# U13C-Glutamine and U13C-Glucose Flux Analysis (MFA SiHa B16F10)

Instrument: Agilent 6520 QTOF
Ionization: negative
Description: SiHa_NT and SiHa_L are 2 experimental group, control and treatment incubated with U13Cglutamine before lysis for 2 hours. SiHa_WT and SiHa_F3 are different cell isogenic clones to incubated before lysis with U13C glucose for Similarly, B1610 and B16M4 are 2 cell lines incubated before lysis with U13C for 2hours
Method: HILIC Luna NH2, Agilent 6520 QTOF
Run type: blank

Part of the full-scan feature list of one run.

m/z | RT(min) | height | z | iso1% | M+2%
176.895 | 0.64 | 4.8e3 | - | - | -
248.973 | 1.50 | 3.3e3 | - | - | -
441.133 | 1.65 | 2.6e3 | 1 | 38 | 51
291.100 | 1.77 | 2.2e3 | - | - | -
211.077 | 1.79 | 3.2e3 | - | - | -
233.047 | 1.87 | 2.2e3 | - | - | -
253.024 | 1.90 | 3.8e3 | - | - | -
345.091 | 1.90 | 3.2e3 | - | - | -
274.054 | 1.90 | 2.7e3 | - | - | -
334.147 | 1.90 | 2.6e3 | - | - | -
247.043 | 1.94 | 9.4e3 | - | - | -
289.064 | 1.95 | 2.5e3 | - | - | -
258.925 | 1.95 | 2.3e3 | - | - | -
249.040 | 1.97 | 4.0e3 | - | - | -
325.025 | 1.97 | 3.8e3 | 1 | 23 | -
263.009 | 1.99 | 3.0e3 | - | - | -
318.151 | 1.99 | 2.5e3 | - | - | -
286.914 | 2.00 | 2.6e3 | - | - | -
261.128 | 2.02 | 2.2e3 | - | - | -
432.263 | 2.05 | 2.6e3 | - | - | -
416.268 | 2.24 | 2.8e3 | - | - | -
361.191 | 2.27 | 2.4e3 | 1 | 34 | -
157.123 | 2.29 | 5.1e3 | - | - | -
123.012 | 2.32 | 3.2e3 | - | - | -
333.156 | 2.32 | 2.2e3 | - | - | -
336.327 | 2.35 | 3.8e4 | 1 | 24 | 4
407.186 | 2.35 | 2.2e3 | - | - | -
242.176 | 2.37 | 6.8e3 | 1 | 20 | -
329.287 | 2.39 | 2.5e3 | - | - | -
401.326 | 2.39 | 2.1e3 | 1 | 39 | -
345.282 | 2.40 | 2.8e3 | - | - | -
552.345 | 2.44 | 3.2e3 | - | - | -
611.349 | 2.44 | 2.6e3 | - | - | -
701.588 | 2.45 | 1.4e4 | 1 | 53 | 26
617.481 | 2.45 | 4.0e3 | 1 | 52 | 29
405.300 | 2.45 | 3.9e3 | 1 | 31 | -
389.307 | 2.45 | 2.7e3 | - | - | -
687.576 | 2.45 | 2.5e3 | 1 | 48 | -
359.118 | 2.45 | 2.4e3 | - | - | -
533.386 | 2.47 | 3.2e3 | 1 | 46 | -
473.383 | 2.47 | 2.3e3 | 1 | 42 | -
553.333 | 2.47 | 2.1e3 | - | - | -
239.059 | 2.49 | 2.2e4 | 1 | 22 | 14
165.041 | 2.49 | 1.4e4 | - | - | -
679.546 | 2.49 | 7.2e3 | - | - | -
551.341 | 2.49 | 6.8e3 | - | - | -
599.237 | 2.49 | 5.9e3 | 1 | 56 | -
297.046 | 2.49 | 5.1e3 | - | - | -
359.121 | 2.49 | 3.4e3 | 1 | 35 | -
715.593 | 2.49 | 3.3e3 | - | - | -
479.187 | 2.49 | 2.4e3 | - | - | -
793.311 | 2.49 | 2.2e3 | 1 | 71 | 48
154.947 | 2.50 | 5.1e4 | - | - | -
641.572 | 2.50 | 3.3e4 | 1 | 49 | 21
313.078 | 2.50 | 1.6e4 | 1 | 33 | 19
223.028 | 2.50 | 1.6e4 | 1 | 23 | 18
186.973 | 2.50 | 1.4e4 | - | - | -
136.937 | 2.50 | 1.2e4 | - | - | -
173.957 | 2.50 | 7.5e3 | - | - | -
174.956 | 2.50 | 6.7e3 | - | - | -
168.963 | 2.50 | 5.7e3 | - | - | -
155.947 | 2.50 | 5.1e3 | - | - | -
645.536 | 2.50 | 2.6e3 | - | - | -
479.178 | 2.50 | 2.3e3 | 1 | 47 | -
119.035 | 2.52 | 2.4e4 | - | - | -
390.964 | 2.52 | 8.3e3 | 1 | 26 | 23
312.986 | 2.52 | 7.6e3 | 1 | 26 | 19
345.013 | 2.52 | 4.7e3 | - | - | -
253.021 | 2.52 | 4.2e3 | - | - | -
306.907 | 2.52 | 3.9e3 | - | - | -
149.009 | 2.52 | 3.3e3 | - | - | -
91.023 | 2.52 | 3.0e3 | - | - | -
982.995 | 2.52 | 3.0e3 | - | - | -
166.042 | 2.52 | 3.0e3 | - | - | -
246.941 | 2.52 | 2.9e3 | - | - | -
405.156 | 2.54 | 2.1e4 | 1 | 35 | -
955.971 | 2.54 | 2.1e4 | 1 | 21 | 36
996.010 | 2.54 | 1.8e4 | 1 | 21 | 4
966.000 | 2.54 | 1.6e4 | 1 | 64 | 11
490.801 | 2.54 | 5.9e3 | 1 | 37 | 37
330.997 | 2.54 | 4.7e3 | 1 | 24 | -
550.767 | 2.54 | 3.6e3 | 1 | 49 | 43
450.930 | 2.54 | 3.4e3 | 1 | 43 | -
233.924 | 2.54 | 3.0e3 | - | - | -
543.099 | 2.54 | 2.4e3 | - | - | -
349.025 | 2.54 | 2.4e3 | - | - | -
379.197 | 2.54 | 2.2e3 | - | - | -
292.891 | 2.55 | 5.4e4 | - | - | -
370.868 | 2.55 | 2.7e4 | 1 | 28 | 23
352.858 | 2.55 | 2.3e4 | 1 | 26 | 24
232.924 | 2.55 | 2.3e4 | - | - | -
310.901 | 2.55 | 2.2e4 | - | - | -
211.079 | 2.55 | 1.5e4 | 1 | 19 | 8
293.890 | 2.55 | 1.2e4 | - | - | -
289.057 | 2.55 | 1.1e4 | 1 | 25 | -
294.889 | 2.55 | 9.8e3 | 1 | 14 | -
412.825 | 2.55 | 8.7e3 | 1 | 31 | -
430.834 | 2.55 | 8.7e3 | 1 | 33 | 29
274.880 | 2.55 | 6.8e3 | 1 | 21 | 26
116.929 | 2.55 | 5.5e3 | - | - | -
469.228 | 2.55 | 4.8e3 | 1 | 21 | -
404.980 | 2.55 | 4.6e3 | 1 | 26 | -
312.899 | 2.55 | 4.6e3 | - | - | -
311.901 | 2.55 | 4.5e3 | - | - | -
263.005 | 2.55 | 4.1e3 | - | - | -
443.137 | 2.55 | 4.0e3 | - | - | -
407.178 | 2.55 | 3.6e3 | 1 | 26 | -
408.988 | 2.55 | 3.5e3 | 1 | 37 | -
427.000 | 2.55 | 3.4e3 | - | - | -
453.232 | 2.55 | 3.1e3 | - | - | -
396.866 | 2.55 | 3.0e3 | - | - | -
234.923 | 2.55 | 2.9e3 | - | - | -
601.294 | 2.55 | 2.6e3 | - | - | -
481.232 | 2.55 | 2.5e3 | - | - | -
539.270 | 2.55 | 2.1e3 | - | - | -
331.267 | 2.57 | 1.7e4 | 1 | 21 | 7
677.548 | 2.57 | 1.3e4 | 1 | 48 | -
289.058 | 2.57 | 1.3e4 | 1 | 21 | -
93.035 | 2.57 | 8.4e3 | - | - | -
441.133 | 2.57 | 8.0e3 | 1 | 35 | -
156.945 | 2.57 | 4.2e3 | - | - | -
409.240 | 2.57 | 4.0e3 | 1 | 31 | -
481.228 | 2.57 | 3.1e3 | - | - | -
527.271 | 2.57 | 3.0e3 | - | - | -
680.548 | 2.57 | 2.9e3 | - | - | -
395.196 | 2.57 | 2.8e3 | - | - | -
543.269 | 2.57 | 2.6e3 | - | - | -
465.231 | 2.57 | 2.4e3 | - | - | -
113.061 | 2.57 | 2.2e3 | - | - | -
617.307 | 2.57 | 2.1e3 | 1 | 39 | -
367.238 | 2.59 | 2.8e3 | 1 | 36 | 52
675.343 | 2.59 | 2.1e3 | - | - | -
271.100 | 2.60 | 1.9e4 | 1 | 20 | -
59.015 | 2.60 | 1.3e4 | - | - | -
235.180 | 2.60 | 3.7e3 | - | - | -
391.288 | 2.64 | 1.6e4 | 1 | 28 | 10
116.929 | 2.85 | 3.8e3 | - | - | -
194.906 | 2.89 | 3.5e4 | - | - | -
195.906 | 2.95 | 5.9e3 | - | - | -
176.895 | 2.95 | 4.9e3 | - | - | -
196.905 | 2.95 | 3.2e3 | - | - | -
285.047 | 2.97 | 3.6e3 | - | - | -
272.883 | 2.97 | 3.1e3 | - | - | -
248.973 | 3.10 | 4.7e3 | - | - | -
421.226 | 3.14 | 2.3e4 | 1 | 25 | 10
263.006 | 3.19 | 2.5e3 | - | - | -
307.194 | 3.24 | 3.3e3 | 1 | 21 | -
653.302 | 3.25 | 2.4e3 | - | - | -
293.179 | 3.27 | 7.1e3 | 1 | 19 | -
265.148 | 3.34 | 1.6e4 | 1 | 15 | 7
339.199 | 3.35 | 1.0e4 | 1 | 20 | -
249.038 | 3.37 | 2.2e3 | - | - | -
325.184 | 3.39 | 1.9e4 | 1 | 23 | 9
311.169 | 3.45 | 1.9e4 | 1 | 21 | 8
297.153 | 3.52 | 7.2e3 | 1 | 22 | -
207.134 | 3.70 | 5.2e3 | - | - | -
209.074 | 3.72 | 2.3e3 | - | - | -
249.038 | 3.75 | 2.6e3 | - | - | -
207.137 | 3.79 | 6.4e3 | 1 | 19 | -
251.096 | 3.80 | 2.4e3 | - | - | -
297.278 | 3.82 | 2.4e3 | - | - | -
263.007 | 3.87 | 2.5e3 | 1 | 28 | -
379.251 | 3.87 | 2.3e3 | 1 | 28 | -
283.264 | 3.89 | 3.2e4 | 1 | 20 | 3
325.030 | 3.92 | 2.3e3 | - | - | -
269.248 | 3.99 | 3.4e3 | 1 | 20 | -
255.233 | 4.04 | 3.1e4 | - | - | -
351.219 | 4.04 | 2.4e3 | 1 | 33 | -
249.036 | 4.07 | 2.7e3 | - | - | -
256.237 | 4.10 | 5.4e3 | 1 | 18 | -
241.217 | 4.14 | 8.9e3 | 1 | 17 | -
297.245 | 4.19 | 2.5e3 | 1 | 21 | -
227.201 | 4.29 | 4.2e3 | 1 | 19 | -
177.044 | 4.30 | 2.5e3 | - | - | -
263.006 | 4.40 | 2.6e3 | - | - | -
213.186 | 4.44 | 7.8e3 | 1 | 21 | -
285.099 | 4.52 | 7.5e3 | - | - | -
199.170 | 4.60 | 4.3e3 | 1 | 19 | -
263.012 | 4.65 | 2.3e3 | - | - | -
253.020 | 4.74 | 2.3e3 | - | - | -
253.021 | 4.79 | 2.8e3 | - | - | -
249.034 | 4.94 | 2.4e3 | - | - | -
176.896 | 4.99 | 2.1e3 | - | - | -
255.233 | 5.02 | 3.6e3 | 1 | 23 | -
263.006 | 5.17 | 3.0e3 | - | - | -
253.021 | 5.22 | 2.7e3 | - | - | -
157.123 | 5.30 | 3.6e3 | - | - | -
249.037 | 5.42 | 2.9e3 | - | - | -
325.029 | 5.44 | 2.2e3 | 1 | 19 | -
143.108 | 5.74 | 2.3e3 | - | - | -
249.039 | 5.84 | 2.5e3 | - | - | -
253.022 | 5.87 | 2.9e3 | - | - | -
211.076 | 6.07 | 3.0e3 | - | - | -
263.008 | 6.39 | 2.2e3 | - | - | -
285.100 | 6.67 | 7.9e3 | - | - | -
263.005 | 6.67 | 2.4e3 | - | - | -
289.060 | 6.69 | 3.6e3 | - | - | -
249.035 | 6.70 | 2.4e3 | - | - | -
249.039 | 6.79 | 2.4e3 | - | - | -
325.031 | 6.80 | 2.3e3 | - | - | -
